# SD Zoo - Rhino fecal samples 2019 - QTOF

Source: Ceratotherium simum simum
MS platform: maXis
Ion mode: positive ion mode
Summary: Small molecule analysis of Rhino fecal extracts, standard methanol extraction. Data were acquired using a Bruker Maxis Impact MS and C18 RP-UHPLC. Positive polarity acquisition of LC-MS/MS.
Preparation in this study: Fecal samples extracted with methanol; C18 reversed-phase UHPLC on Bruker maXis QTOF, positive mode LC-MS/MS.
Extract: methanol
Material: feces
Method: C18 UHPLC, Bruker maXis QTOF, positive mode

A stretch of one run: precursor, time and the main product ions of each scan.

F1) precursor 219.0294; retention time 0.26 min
82.998 236
101.008 583
113.008 154
119.020 544
129.004 999
131.021 286
136.063 442
143.019 340
147.014 579
161.029 195

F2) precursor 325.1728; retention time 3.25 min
107.047 37
111.044 37
124.076 53
126.092 73
136.076 397
164.072 999
165.075 80
182.081 79
211.095 36
288.158 49

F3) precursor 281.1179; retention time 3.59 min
107.049 999
133.065 165
145.064 414
161.061 639
162.066 209
187.073 292
219.079 221
235.073 129
263.106 222
281.117 248

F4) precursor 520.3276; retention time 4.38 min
95.089 48
123.118 52
149.098 48
163.073 55
165.051 63
167.105 57
337.216 49
340.054 50
384.273 51
520.328 999

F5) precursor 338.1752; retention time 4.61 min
221.096 128
225.094 123
249.093 265
250.097 185
251.108 95
253.124 151
266.095 112
281.117 999
282.124 132
338.173 87

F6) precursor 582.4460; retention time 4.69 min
114.092 60
142.122 132
199.182 100
270.219 52
272.231 88
305.125 50
508.411 219
526.422 148
579.357 55
582.448 999

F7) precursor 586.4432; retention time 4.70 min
142.124 181
227.212 70
244.237 73
286.250 76
508.412 328
509.416 112
526.422 244
527.425 85
583.452 128
586.443 999

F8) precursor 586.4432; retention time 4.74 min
142.122 171
227.213 118
244.236 87
272.235 68
508.414 415
526.421 319
527.418 70
583.453 401
584.458 201
586.443 999

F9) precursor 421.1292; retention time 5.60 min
147.115 35
290.101 36
303.067 80
304.072 21
317.121 62
346.082 99
361.108 999
362.112 235
363.116 29
421.131 240

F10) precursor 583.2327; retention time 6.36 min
179.068 110
181.050 198
195.065 151
207.066 999
208.071 126
221.082 460
235.061 820
236.063 129
249.078 486
250.081 106

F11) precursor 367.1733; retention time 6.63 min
93.070 29
121.062 46
137.061 28
165.092 51
179.107 30
237.109 33
319.278 34
347.257 160
348.263 64
365.270 999

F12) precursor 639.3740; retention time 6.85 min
123.042 79
237.112 113
411.213 110
595.358 141
610.022 101
636.417 101
637.309 84
637.385 200
637.436 138
639.379 999

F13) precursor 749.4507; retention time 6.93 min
89.061 25
121.067 31
133.084 46
147.079 26
163.112 25
177.115 27
291.236 44
683.419 48
705.925 56
749.448 999

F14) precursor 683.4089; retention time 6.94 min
89.061 28
133.086 63
177.113 39
237.108 18
247.202 20
639.387 29
639.880 28
681.344 31
681.428 19
683.409 999

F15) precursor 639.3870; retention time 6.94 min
133.089 23
165.090 39
177.111 25
237.116 24
247.205 29
636.375 24
636.428 20
637.367 28
637.432 39
639.384 999

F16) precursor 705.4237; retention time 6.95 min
121.063 29
123.042 32
165.093 22
239.126 26
247.210 31
375.246 25
661.890 26
702.425 24
703.407 28
705.420 999

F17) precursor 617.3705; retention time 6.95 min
133.086 66
289.944 62
393.972 138
415.980 80
455.994 71
475.991 96
477.991 149
540.006 497
558.020 130
617.370 999

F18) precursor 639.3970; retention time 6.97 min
121.064 27
135.117 20
155.106 20
179.068 18
209.078 19
223.094 21
295.158 23
637.360 26
637.415 35
639.399 999

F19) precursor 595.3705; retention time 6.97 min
155.066 23
197.078 23
209.081 14
249.077 18
279.131 16
367.180 15
419.234 16
552.299 18
593.407 27
595.379 999

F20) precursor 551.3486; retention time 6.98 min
133.084 12
237.112 19
253.109 13
287.149 12
452.266 14
524.271 11
535.279 14
549.324 14
549.376 13
551.355 999

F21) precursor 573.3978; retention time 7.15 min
121.068 808
123.041 436
133.089 685
197.076 651
209.079 689
237.112 398
247.209 746
253.105 566
571.352 463
571.392 999

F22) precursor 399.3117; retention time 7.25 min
81.070 60
95.084 53
107.085 67
109.100 61
121.102 61
123.042 58
175.157 71
201.162 49
215.179 50
399.309 999

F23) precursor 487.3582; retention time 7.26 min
121.099 48
131.084 36
135.118 53
157.103 43
165.094 50
237.115 36
471.305 94
485.330 76
485.365 70
487.361 999

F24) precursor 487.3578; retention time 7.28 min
121.104 33
123.041 34
209.078 26
239.098 24
471.307 60
472.313 30
484.303 29
484.354 49
485.350 35
487.361 999

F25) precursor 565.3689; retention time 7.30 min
99.046 21
123.043 24
211.094 20
523.299 23
562.344 21
563.333 19
563.410 21
565.371 999

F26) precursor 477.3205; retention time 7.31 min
83.085 45
93.070 47
107.084 51
133.100 49
147.117 52
171.061 46
179.107 45
475.302 56
475.337 54
477.318 999

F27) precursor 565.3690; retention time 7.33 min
123.116 26
147.116 27
159.114 28
209.083 42
267.122 36
275.202 25
283.115 33
321.128 26
563.358 33
565.372 999

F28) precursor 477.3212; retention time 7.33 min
95.087 54
121.102 73
127.036 49
159.118 57
163.150 42
185.131 46
474.335 42
475.303 56
475.348 58
477.316 999

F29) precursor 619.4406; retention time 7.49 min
331.956 87
393.970 161
413.980 119
415.974 158
455.987 150
475.996 219
477.991 293
540.006 999
558.018 321
619.439 926

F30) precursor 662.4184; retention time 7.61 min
181.086 67
193.083 76
222.115 107
269.141 63
335.194 92
476.273 287
534.325 74
589.355 480
590.359 182
662.417 999

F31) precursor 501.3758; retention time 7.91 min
121.064 35
123.041 105
181.085 70
193.084 35
197.081 71
237.108 63
498.365 90
499.332 97
499.366 104
501.374 999

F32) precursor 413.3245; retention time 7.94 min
109.105 60
123.041 110
145.101 98
147.116 57
161.131 59
209.077 102
237.107 57
255.211 118
273.216 61
413.323 999

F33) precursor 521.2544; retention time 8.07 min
123.081 48
237.112 47
449.274 61
462.239 58
463.228 38
493.260 43
519.259 509
519.345 59
519.374 70
521.256 999

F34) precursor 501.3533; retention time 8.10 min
123.042 82
179.069 106
181.083 130
237.111 185
251.127 80
295.154 102
441.329 83
499.339 161
499.377 146
501.356 999

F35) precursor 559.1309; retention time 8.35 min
123.041 122
179.104 79
181.086 108
197.074 78
235.130 60
295.152 130
297.132 62
301.216 84
311.143 105
559.132 999

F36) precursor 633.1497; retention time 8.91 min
123.041 44
137.060 57
181.087 46
197.080 41
237.109 79
255.124 42
329.241 52
355.069 44
631.454 40
633.150 999

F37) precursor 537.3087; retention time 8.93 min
123.041 120
151.070 45
181.084 65
195.101 44
209.080 48
237.115 52
251.125 53
295.157 45
535.264 77
537.310 999

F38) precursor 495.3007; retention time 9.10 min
123.043 73
153.055 74
184.888 72
195.099 90
235.130 80
237.109 127
251.123 84
267.122 106
295.152 87
495.300 999

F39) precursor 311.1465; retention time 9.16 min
102.090 823
109.101 606
121.101 531
181.086 580
237.110 999
251.124 872
253.139 771
309.130 640
309.168 842
311.145 939

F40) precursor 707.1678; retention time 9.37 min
123.042 67
184.890 32
197.078 30
223.068 27
237.108 45
295.154 29
329.150 37
357.063 25
365.192 29
707.167 999

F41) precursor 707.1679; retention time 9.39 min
123.042 28
137.057 29
149.044 23
223.063 45
237.116 35
295.152 30
355.069 26
356.069 39
357.070 39
707.166 999

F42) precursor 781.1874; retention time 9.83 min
123.044 41
137.058 32
181.083 30
209.076 33
237.109 36
299.061 34
355.071 68
356.069 39
357.065 30
781.186 999

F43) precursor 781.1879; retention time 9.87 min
123.044 95
195.100 61
197.079 95
237.110 80
309.170 55
355.068 88
369.190 52
379.183 64
483.255 61
781.186 999

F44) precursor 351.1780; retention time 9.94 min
123.041 138
179.068 186
235.095 519
237.109 225
291.153 153
293.136 999
294.138 124
349.168 125
349.197 169
351.176 513

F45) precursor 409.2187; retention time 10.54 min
123.040 250
177.087 338
179.068 586
179.103 221
195.099 409
223.093 352
237.110 999
351.179 359
407.209 248
409.219 748

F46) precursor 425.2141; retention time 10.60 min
123.041 481
179.067 574
181.082 289
195.097 405
235.130 289
237.109 999
295.149 324
423.195 274
423.235 302
425.213 380

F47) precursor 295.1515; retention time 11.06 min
90.977 95
179.068 999
180.073 101
195.098 246
207.099 93
235.093 212
237.110 988
238.112 111
293.136 112
295.150 167

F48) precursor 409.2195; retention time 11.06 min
123.042 286
179.069 634
195.101 337
209.077 306
223.096 407
237.110 999
295.151 322
351.178 292
407.204 271
409.217 499

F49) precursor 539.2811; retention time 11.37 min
123.042 110
181.084 144
195.103 131
237.108 170
281.296 153
282.280 999
283.283 200
295.150 107
299.306 182
539.279 109

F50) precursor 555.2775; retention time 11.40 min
123.042 999
137.056 505
179.068 405
181.082 948
193.083 407
195.099 496
237.110 877
251.125 437
295.152 821
311.146 620

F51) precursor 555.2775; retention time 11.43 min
123.042 872
179.069 495
181.083 743
193.084 432
195.100 475
197.079 455
237.110 999
251.128 400
295.154 481
311.148 400

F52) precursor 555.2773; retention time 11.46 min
123.041 572
137.059 479
179.068 508
181.083 477
193.083 643
195.099 624
197.078 450
237.110 999
251.127 530
295.151 506

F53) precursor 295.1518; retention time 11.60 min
90.977 302
123.041 177
158.964 86
179.068 914
195.100 308
235.095 203
237.109 999
238.115 124
293.137 131
295.149 145

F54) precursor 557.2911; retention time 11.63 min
123.041 999
158.965 440
179.067 428
181.084 631
195.102 497
235.131 458
237.110 695
253.105 549
295.152 741
557.293 524

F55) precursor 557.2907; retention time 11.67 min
123.043 999
137.056 429
179.071 409
181.084 663
193.081 433
195.099 767
197.076 433
237.110 742
295.155 559
311.150 395
